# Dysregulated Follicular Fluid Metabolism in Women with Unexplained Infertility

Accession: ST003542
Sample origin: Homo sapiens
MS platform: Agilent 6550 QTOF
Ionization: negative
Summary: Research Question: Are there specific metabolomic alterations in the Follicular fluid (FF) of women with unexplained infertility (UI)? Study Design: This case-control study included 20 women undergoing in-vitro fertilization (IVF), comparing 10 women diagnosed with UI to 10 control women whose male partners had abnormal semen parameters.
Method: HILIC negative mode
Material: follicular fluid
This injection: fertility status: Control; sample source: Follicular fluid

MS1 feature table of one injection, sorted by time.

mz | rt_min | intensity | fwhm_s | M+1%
643.2298 | 7.21 | 4.8e2 | 22 | -
925.0307 | 7.21 | 4.7e2 | 24 | -
883.0247 | 7.21 | 4.4e2 | 26 | -
499.2324 | 7.24 | 9.5e2 | 216 | -
337.1981 | 7.24 | 9.1e2 | 198 | -
489.1519 | 7.24 | 9.0e2 | 282 | -
232.0590 | 7.24 | 8.6e2 | 204 | -
431.1053 | 7.24 | 8.6e2 | 20 | -
401.0700 | 7.24 | 6.6e2 | 57 | -
299.9466 | 7.24 | 6.5e2 | 21 | -
342.0182 | 7.33 | 1.6e3 | 177 | -
395.0906 | 7.33 | 1.1e3 | 29 | -
268.0788 | 7.33 | 6.9e2 | 89 | -
221.0590 | 7.33 | 6.2e2 | 27 | -
843.0179 | 7.33 | 5.8e2 | 23 | -
485.1733 | 7.33 | 5.7e2 | 110 | -
439.0956 | 7.33 | 5.2e2 | 35 | -
298.0269 | 7.37 | 1.2e3 | 212 | -
295.0393 | 7.37 | 1.0e3 | 19 | -
617.0534 | 7.37 | 9.7e2 | 22 | -
481.0519 | 7.37 | 8.4e2 | 54 | -
443.0858 | 7.37 | 6.3e2 | 24 | -
897.0178 | 7.37 | 4.4e2 | 13 | -
358.0075 | 7.37 | 4.1e2 | 20 | -
297.1460 | 7.39 | 1.2e3 | 208 | -
400.9940 | 7.39 | 9.5e2 | 111 | -
250.0694 | 7.39 | 7.2e2 | 45 | -
727.0893 | 7.39 | 6.8e2 | 46 | -
733.0104 | 7.39 | 5.2e2 | 20 | -
811.0137 | 7.39 | 4.6e2 | 25 | -
381.1822 | 7.40 | 1.3e3 | 11 | -
327.0120 | 7.40 | 1.1e3 | 13 | -
516.5540 | 7.40 | 1.1e3 | 24 | -
217.1096 | 7.40 | 6.6e2 | 18 | -
306.0511 | 7.40 | 6.4e2 | 32 | -
843.1256 | 7.40 | 5.8e2 | 41 | -
479.0567 | 7.40 | 5.7e2 | 28 | -
821.0135 | 7.40 | 4.7e2 | 32 | -
510.0546 | 7.40 | 4.6e2 | 12 | -
989.0298 | 7.40 | 4.1e2 | 15 | -
258.1392 | 7.44 | 1.5e3 | 24 | -
357.0807 | 7.44 | 8.8e2 | 77 | -
121.0256 | 7.44 | 6.6e2 | 86 | -
164.0297 | 7.44 | 6.6e2 | 16 | -
828.1137 | 7.44 | 5.9e2 | 62 | -
969.0349 | 7.44 | 4.1e2 | 13 | -
195.0287 | 7.52 | 1.4e3 | 68 | -
249.9692 | 7.52 | 1.1e3 | 184 | -
601.3119 | 7.52 | 1.1e3 | 57 | -
189.0225 | 7.52 | 8.4e2 | 55 | -
420.0841 | 7.52 | 7.9e2 | 18 | -
403.2772 | 7.52 | 6.5e2 | 61 | -
115.0366 | 7.52 | 6.2e2 | 31 | -
432.1255 | 7.52 | 4.4e2 | 14 | -
131.0791 | 7.55 | 1.3e3 | 18 | -
419.1136 | 7.55 | 6.9e2 | 32 | -
481.0588 | 7.55 | 6.5e2 | 15 | -
421.1476 | 7.55 | 5.8e2 | 44 | -
203.0502 | 7.55 | 5.6e2 | 63 | -
975.0287 | 7.55 | 4.3e2 | 50 | -
961.0352 | 7.55 | 4.1e2 | 20 | -
967.0314 | 7.55 | 3.9e2 | 18 | -
195.0314 | 7.59 | 1.4e3 | 13 | -
447.2661 | 7.59 | 1.1e3 | 93 | -
356.9876 | 7.59 | 1.1e3 | 263 | -
431.1633 | 7.59 | 9.6e2 | 268 | -
487.0548 | 7.59 | 8.8e2 | 40 | -
174.0540 | 7.59 | 6.5e2 | 65 | -
650.0630 | 7.59 | 5.8e2 | 22 | -
318.0875 | 7.59 | 4.8e2 | 22 | -
270.0341 | 7.63 | 7.8e2 | 67 | -
287.0670 | 7.63 | 7.3e2 | 42 | -
244.1229 | 7.63 | 7.3e2 | 22 | -
218.0601 | 7.63 | 7.1e2 | 74 | -
167.0152 | 7.63 | 7.0e2 | 50 | -
503.2032 | 7.63 | 5.4e2 | 22 | -
875.0160 | 7.63 | 5.2e2 | 51 | -
186.0721 | 7.70 | 1.5e3 | 124 | -
257.0634 | 7.70 | 1.3e3 | 459 | -
193.0470 | 7.70 | 1.0e3 | 182 | -
319.0819 | 7.70 | 7.9e2 | 21 | -
412.1060 | 7.70 | 7.9e2 | 158 | -
219.0436 | 7.70 | 6.1e2 | 11 | -
433.1640 | 7.70 | 5.8e2 | 31 | -
367.2356 | 7.70 | 5.5e2 | 100 | -
201.8281 | 7.70 | 5.2e2 | 21 | -
825.0262 | 7.70 | 5.2e2 | 26 | -
815.0219 | 7.70 | 5.0e2 | 22 | -
198.9493 | 7.74 | 1.1e3 | 110 | -
275.0399 | 7.74 | 7.7e2 | 39 | -
518.0611 | 7.74 | 7.4e2 | 27 | -
755.1283 | 7.74 | 5.2e2 | 32 | -
405.1696 | 7.74 | 5.1e2 | 20 | -
334.1360 | 7.74 | 5.1e2 | 32 | -
753.0108 | 7.74 | 4.6e2 | 34 | -
829.0229 | 7.74 | 4.6e2 | 44 | -
339.1139 | 7.74 | 4.6e2 | 20 | -
260.8100 | 7.74 | 4.5e2 | 23 | -
225.0404 | 7.74 | 4.5e2 | 24 | -
473.2737 | 7.74 | 4.4e2 | 46 | -
